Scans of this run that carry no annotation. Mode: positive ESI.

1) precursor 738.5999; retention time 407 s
MAJOR [over 10%]: 735.469, 692.363, 379.896, 523.880, 165.132, 611.875, 700.013, 389.178, 624.018, 695.335, 270.973, 464.901, 472.958, 735.912, 680.758, 519.721, 564.090, 698.071

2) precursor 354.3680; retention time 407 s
MAJOR [over 10%]: 332.319, 295.180, 313.023, 325.319, 99.059, 293.937, 183.076, 258.105, 331.298, 99.023, 240.909, 267.117, 313.291, 267.029, 307.926

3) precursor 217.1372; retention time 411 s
MAJOR [over 10%]: 158.103, 122.008, 133.107, 121.080, 130.101, 147.093, 173.007, 197.974, 157.109

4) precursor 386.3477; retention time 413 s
MAJOR [over 10%]: 366.436, 256.143, 318.945, 323.223, 384.248, 162.907, 339.928, 239.137, 263.843, 384.361, 269.118, 384.705, 331.185, 368.820, 384.178

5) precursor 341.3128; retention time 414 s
MAJOR [over 10%]: 265.024, 136.006, 198.108, 339.176, 339.246, 301.214, 202.985, 295.163, 215.040, 270.975, 338.239, 203.070, 201.034

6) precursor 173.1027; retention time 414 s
MAJOR [over 10%]: 171.058, 131.038, 137.955, 132.003, 158.120

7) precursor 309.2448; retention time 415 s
MAJOR [over 10%]: 251.067, 293.249, 258.861, 307.148, 149.025, 306.674, 267.169, 221.152, 194.043, 304.899, 291.191, 121.008, 174.931

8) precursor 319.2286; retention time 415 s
MAJOR [over 10%]: 317.099, 317.113, 253.133, 316.944, 301.933, 133.983, 249.072, 198.918, 277.244

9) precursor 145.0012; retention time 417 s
MAJOR [over 10%]: 131.959, 121.966, 138.117, 103.952, 132.070, 130.004, 120.080, 133.958, 98.956, 130.060, 105.949, 129.109
MINOR [up to 10%]: 123.966

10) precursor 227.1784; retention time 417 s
MAJOR [over 10%]: 151.035, 105.030, 225.126, 145.925, 108.016, 117.926, 166.911, 107.085, 98.934, 130.940, 159.937, 206.002

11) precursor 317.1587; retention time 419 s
MAJOR [over 10%]: 315.224, 263.236, 258.083, 266.224, 315.186, 260.878, 276.172, 135.006

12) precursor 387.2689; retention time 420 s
MAJOR [over 10%]: 329.193, 325.180, 133.077, 330.248, 385.180, 207.025, 297.074, 320.863, 331.264, 385.291, 216.927, 296.981, 271.906, 318.931, 297.324

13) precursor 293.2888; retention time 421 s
MAJOR [over 10%]: 160.132, 226.948, 206.919, 114.092, 162.146, 291.150, 273.220, 217.196, 172.976, 251.830, 251.063, 128.071, 291.225, 235.049

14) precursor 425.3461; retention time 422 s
MAJOR [over 10%]: 190.877, 319.147, 387.215, 166.054, 356.036, 363.873, 211.168, 333.949, 387.974, 288.920, 269.937, 385.259, 388.194
MINOR [up to 10%]: 207.120

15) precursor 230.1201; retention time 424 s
MAJOR [over 10%]: 151.039, 184.885, 106.038, 128.964, 105.034, 200.017, 95.045, 203.164, 93.998, 136.932, 156.962, 158.960, 186.955, 159.113

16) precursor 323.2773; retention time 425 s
MAJOR [over 10%]: 98.982, 285.293, 173.086, 299.917, 192.908, 293.995, 265.212, 225.216, 258.860
MINOR [up to 10%]: 299.015

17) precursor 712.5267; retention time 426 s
MAJOR [over 10%]: 331.015, 664.212, 367.195, 650.093, 389.183, 707.065, 372.921, 469.176, 595.824, 614.069, 664.889, 286.982, 382.982, 566.144, 648.090, 708.491, 709.493, 90.974

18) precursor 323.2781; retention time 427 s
MAJOR [over 10%]: 98.982, 176.025, 285.272, 100.987, 223.844
MINOR [up to 10%]: 305.167

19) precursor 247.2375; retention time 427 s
MAJOR [over 10%]: 245.056, 135.084, 176.974, 95.083, 245.093, 147.117, 227.158

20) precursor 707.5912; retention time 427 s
MAJOR [over 10%]: 616.185, 702.853, 124.931, 321.237, 422.878, 135.003, 224.869, 503.957, 246.916, 546.131, 226.945, 296.899, 636.903, 148.930, 536.963, 315.182, 526.164, 705.388

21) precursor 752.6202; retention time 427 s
MAJOR [over 10%]: 226.951, 340.853, 746.394, 431.105, 710.364, 154.939, 147.069, 353.978, 749.910, 632.132, 390.255, 530.102, 95.048, 329.178, 749.491, 706.107, 647.887, 641.778

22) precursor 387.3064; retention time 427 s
MAJOR [over 10%]: 345.215, 346.217, 365.237, 347.357, 332.235, 357.224, 325.240, 223.065, 385.278, 317.103, 347.220, 148.930, 369.352, 350.337, 263.093
MINOR [up to 10%]: 385.204, 232.958, 345.305

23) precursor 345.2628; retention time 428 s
MAJOR [over 10%]: 297.904, 184.890, 120.967, 329.004, 150.003, 307.273, 135.005, 185.887, 307.207, 285.215, 342.391, 343.304

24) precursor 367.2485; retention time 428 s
MAJOR [over 10%]: 124.935, 365.108, 310.203, 157.076, 98.988, 365.160, 298.880, 233.174, 364.173, 281.951, 364.929

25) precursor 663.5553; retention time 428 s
MAJOR [over 10%]: 345.217, 661.060, 316.239, 347.910, 337.325, 404.958, 158.962, 593.146, 519.195, 529.794, 353.952, 432.904, 490.373, 575.208, 389.184, 594.144, 484.140, 599.189

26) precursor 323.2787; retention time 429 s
MAJOR [over 10%]: 98.982, 285.281, 100.983, 321.151
MINOR [up to 10%]: 116.992, 278.179, 281.247

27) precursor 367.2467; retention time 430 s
MAJOR [over 10%]: 98.981, 365.138, 365.245, 124.938, 326.052, 301.884

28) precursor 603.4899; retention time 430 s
MAJOR [over 10%]: 230.913, 601.261, 107.966, 284.852, 331.181, 561.169, 384.186, 556.099, 534.104, 543.248

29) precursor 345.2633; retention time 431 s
MAJOR [over 10%]: 283.257, 120.962, 175.956, 267.120, 330.327, 127.071, 187.821, 278.242, 343.194

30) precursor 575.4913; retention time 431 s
MAJOR [over 10%]: 391.194, 486.885, 173.072, 412.104, 573.424, 411.111, 530.001, 345.231, 389.182, 522.110, 570.911, 131.085

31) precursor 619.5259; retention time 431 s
MAJOR [over 10%]: 348.010, 443.848, 389.183, 133.084, 550.151, 551.875, 603.058, 592.046, 571.178, 227.950, 617.410, 617.458, 278.893, 484.985, 288.923, 576.860, 468.921, 572.986

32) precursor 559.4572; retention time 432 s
MAJOR [over 10%]: 499.176, 459.144, 379.190, 457.168, 531.188, 517.130, 557.438, 124.929, 447.141, 389.170, 530.138, 413.276, 273.187, 478.196, 524.263, 556.273, 327.872, 301.110

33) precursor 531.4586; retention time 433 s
MAJOR [over 10%]: 277.101, 529.263, 331.210, 484.758, 251.735, 432.139, 485.950, 529.355, 529.309, 367.190, 208.945, 507.098, 248.858, 174.024, 442.231

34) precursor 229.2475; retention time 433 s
MAJOR [over 10%]: 151.035, 96.050, 187.167, 136.934, 95.044, 209.189, 191.193, 105.030, 187.952, 186.955, 108.018, 158.954, 155.973, 211.067, 151.067, 126.826, 103.094

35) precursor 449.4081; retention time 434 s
MAJOR [over 10%]: 255.233, 367.202, 256.231, 383.273, 124.940, 133.081, 314.995, 389.174, 358.097, 369.279, 447.107, 397.215, 379.297, 387.300, 199.918, 379.194, 134.999, 384.275

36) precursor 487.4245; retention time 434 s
MAJOR [over 10%]: 485.112, 485.286, 379.198, 319.140, 154.945, 227.050, 215.916, 350.893, 159.967, 485.814, 448.766, 136.924, 361.176, 485.047, 397.215, 226.942, 447.179, 446.165

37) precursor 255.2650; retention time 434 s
MAJOR [over 10%]: 253.161, 198.116, 217.933, 199.103, 213.098, 239.146, 208.112, 253.069, 240.156

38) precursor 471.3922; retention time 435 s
MAJOR [over 10%]: 301.220, 429.159, 367.190, 452.288, 469.374, 423.217, 339.253, 417.368, 142.952, 268.959, 427.177, 468.305, 433.239, 359.038, 465.368, 464.214, 135.883, 465.789

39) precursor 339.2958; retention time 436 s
MAJOR [over 10%]: 98.977, 197.193, 99.882, 332.279

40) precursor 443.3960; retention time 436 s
MAJOR [over 10%]: 441.258, 269.121, 441.767, 429.081, 125.071, 368.209, 301.138, 397.187, 382.170, 341.007
MINOR [up to 10%]: 256.876

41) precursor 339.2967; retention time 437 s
MAJOR [over 10%]: 337.100, 98.984, 272.871, 171.019, 336.880, 99.021, 99.007, 134.996

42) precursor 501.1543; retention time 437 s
MAJOR [over 10%]: 226.952, 238.971, 294.938, 148.930, 339.258, 457.170, 390.180, 453.233, 164.933, 440.163, 464.151, 421.170, 458.171, 388.837, 389.173, 378.056, 362.921, 387.896

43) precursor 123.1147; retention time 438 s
MAJOR [over 10%]: 107.069, 121.084, 99.916, 108.074, 107.088, 103.952, 106.038, 106.058, 120.077, 105.944, 103.049

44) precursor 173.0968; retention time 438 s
MAJOR [over 10%]: 150.989, 146.093, 113.935, 170.125, 132.092, 171.068

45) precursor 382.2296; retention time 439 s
MAJOR [over 10%]: 272.063, 277.909, 162.019, 133.013, 338.198, 337.964, 136.925, 98.975, 139.032, 338.099, 273.071, 175.036, 335.186, 334.247, 371.227, 265.928, 347.289, 323.165

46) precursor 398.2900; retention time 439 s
MAJOR [over 10%]: 149.021, 269.117, 150.029, 261.105, 330.239, 267.092, 270.104, 270.971, 210.097, 266.083, 210.027, 268.097, 322.397, 376.722, 224.076, 369.183, 219.076, 252.095

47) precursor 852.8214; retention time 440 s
MAJOR [over 10%]: 492.105, 591.179, 806.454, 666.925, 755.887, 284.905, 383.908, 322.911, 226.944, 367.197, 714.090, 638.007, 832.105, 519.158, 807.082, 809.288, 665.785, 792.362

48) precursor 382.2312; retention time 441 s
MAJOR [over 10%]: 345.217, 243.949, 299.076, 365.202, 272.064, 315.195, 98.981, 334.261, 338.179, 259.035, 222.138, 343.119

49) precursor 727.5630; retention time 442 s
MAJOR [over 10%]: 373.232, 367.118, 369.161, 677.881, 585.110, 226.951, 680.084, 661.896, 723.385, 650.159, 683.388, 388.873, 518.969, 398.891, 452.171, 539.794, 684.028, 724.718

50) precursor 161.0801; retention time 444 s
MAJOR [over 10%]: 118.038, 145.077, 147.104, 103.050, 133.065, 89.039, 147.081, 92.019, 105.072, 116.960, 90.045, 132.063, 134.062, 121.085, 102.044, 115.066, 146.078, 131.065

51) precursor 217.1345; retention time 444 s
MAJOR [over 10%]: 97.988, 188.998, 119.044

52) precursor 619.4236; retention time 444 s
MAJOR [over 10%]: 329.153, 330.157, 330.211, 112.954, 179.066, 310.169, 463.277, 346.013, 389.179, 248.858, 584.360, 331.154
MINOR [up to 10%]: 325.223, 472.289, 118.043, 404.190, 617.401, 281.177

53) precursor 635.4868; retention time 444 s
MAJOR [over 10%]: 313.173, 314.183, 345.217, 226.954, 315.995, 633.437
MINOR [up to 10%]: 571.193, 362.926, 430.911, 433.949, 294.938, 270.982, 390.188, 306.253, 431.846, 593.156, 331.170, 340.248

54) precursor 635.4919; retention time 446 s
MAJOR [over 10%]: 313.177, 345.212, 314.178, 633.445, 346.222, 363.247, 470.077, 143.147, 158.962, 313.122, 312.999, 346.179, 179.070, 194.040, 348.868, 350.271, 415.221, 489.836

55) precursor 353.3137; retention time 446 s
MAJOR [over 10%]: 313.177, 314.180
MINOR [up to 10%]: 315.182, 331.196, 277.303, 274.155, 256.006, 313.375, 209.057, 308.282, 319.666, 201.048, 331.304, 163.065, 294.268, 288.920, 300.962, 314.896

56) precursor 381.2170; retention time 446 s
MAJOR [over 10%]: 313.178, 379.183, 313.211, 379.253, 323.857, 178.055, 314.181, 272.073, 240.850, 379.332, 314.345
MINOR [up to 10%]: 314.222, 155.953, 322.758

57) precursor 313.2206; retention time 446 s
MAJOR [over 10%]: 242.915, 168.101, 233.168, 271.168, 311.257, 311.175, 104.025

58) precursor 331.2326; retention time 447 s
MAJOR [over 10%]: 313.179, 314.180, 320.058, 161.056, 209.112, 179.072, 329.080, 161.061, 315.182, 133.062, 180.071, 258.732, 313.270, 217.014
MINOR [up to 10%]: 315.984, 314.113, 314.829, 163.075

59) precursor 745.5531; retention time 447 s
MAJOR [over 10%]: 600.357, 600.856, 601.359, 431.100, 413.085, 432.106, 601.849, 455.764, 235.030, 367.201, 543.227, 621.368, 414.099, 453.263, 217.022, 459.780, 395.084, 603.371

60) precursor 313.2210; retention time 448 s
MAJOR [over 10%]: 169.083, 295.194

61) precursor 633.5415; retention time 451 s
MAJOR [over 10%]: 345.212, 435.205, 346.215, 491.456, 434.692, 378.651, 491.270, 275.021, 161.058, 255.242, 291.194, 435.723, 273.196, 277.170, 134.082, 226.944, 343.119, 313.122

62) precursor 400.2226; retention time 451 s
MAJOR [over 10%]: 384.194, 385.190, 344.123, 248.042, 379.407, 287.064, 290.179, 296.045, 178.076, 280.060, 295.063, 400.218, 217.032, 206.101
MINOR [up to 10%]: 358.141, 384.314

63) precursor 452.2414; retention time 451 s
MAJOR [over 10%]: 384.192, 385.196, 273.068, 386.191
MINOR [up to 10%]: 402.200, 297.049, 296.051, 387.202, 409.261, 204.104, 437.153, 386.928, 232.077, 305.031, 298.055, 360.083, 177.063, 384.255

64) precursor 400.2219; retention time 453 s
MAJOR [over 10%]: 384.189, 278.059, 385.195, 232.067, 281.073, 287.071, 273.064, 247.228, 391.193, 346.259
MINOR [up to 10%]: 356.321, 257.050, 398.353, 325.401, 390.183, 250.023, 278.188, 246.068

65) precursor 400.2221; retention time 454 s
MAJOR [over 10%]: 384.192, 278.067, 385.194, 287.076, 177.066, 242.028, 204.078, 253.053, 384.349
MINOR [up to 10%]: 206.096, 318.011, 279.125, 279.165, 271.043, 273.052, 332.954, 382.654, 384.872

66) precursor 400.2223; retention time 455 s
MAJOR [over 10%]: 384.194, 287.071, 288.075, 269.055, 219.015, 235.016, 299.156, 154.936, 137.022, 341.037, 398.291, 398.720, 385.192, 384.065, 272.063, 384.463
MINOR [up to 10%]: 231.170

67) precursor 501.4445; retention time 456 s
MAJOR [over 10%]: 226.950, 389.177, 418.955, 185.903, 499.211, 499.305, 203.070, 355.736, 457.190, 162.895, 339.045, 213.017, 482.128, 486.130, 463.203, 498.363, 140.060, 161.064

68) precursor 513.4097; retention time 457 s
MAJOR [over 10%]: 511.331, 213.066, 453.253, 384.186, 345.423, 470.123, 312.007, 270.025, 466.081, 481.813, 506.600, 484.118, 379.985, 415.447, 509.147, 385.208, 362.913, 154.088

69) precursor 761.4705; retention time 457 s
MAJOR [over 10%]: 400.165, 401.171, 402.167
MINOR [up to 10%]: 233.919, 715.091, 399.295, 673.385, 158.964, 369.764, 384.188, 403.173, 243.932, 420.879, 259.020, 488.910, 252.898, 192.063, 332.942

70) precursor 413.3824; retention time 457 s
MAJOR [over 10%]: 411.074, 411.276, 371.189, 162.063, 201.918, 122.052, 263.022, 267.032, 396.687, 346.074

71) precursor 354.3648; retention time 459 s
MAJOR [over 10%]: 313.176, 99.063, 331.307, 314.175, 332.195, 295.275, 315.178
MINOR [up to 10%]: 289.265, 331.181, 158.965, 314.285, 113.072, 352.213, 313.293, 101.039, 102.050, 313.820, 317.759

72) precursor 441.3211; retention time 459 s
MAJOR [over 10%]: 384.186, 323.228, 195.056, 439.234, 288.921, 385.198, 395.256, 392.795, 272.071, 438.442, 122.092, 385.913, 303.900

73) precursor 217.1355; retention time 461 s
MAJOR [over 10%]: 215.081

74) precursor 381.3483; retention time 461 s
MAJOR [over 10%]: 272.070, 226.952, 363.320, 136.929, 232.072, 313.169, 107.960, 243.937, 381.347, 379.288, 250.085, 294.675, 348.119, 327.196

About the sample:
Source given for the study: Homo sapiens
Acquired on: maXis
Project: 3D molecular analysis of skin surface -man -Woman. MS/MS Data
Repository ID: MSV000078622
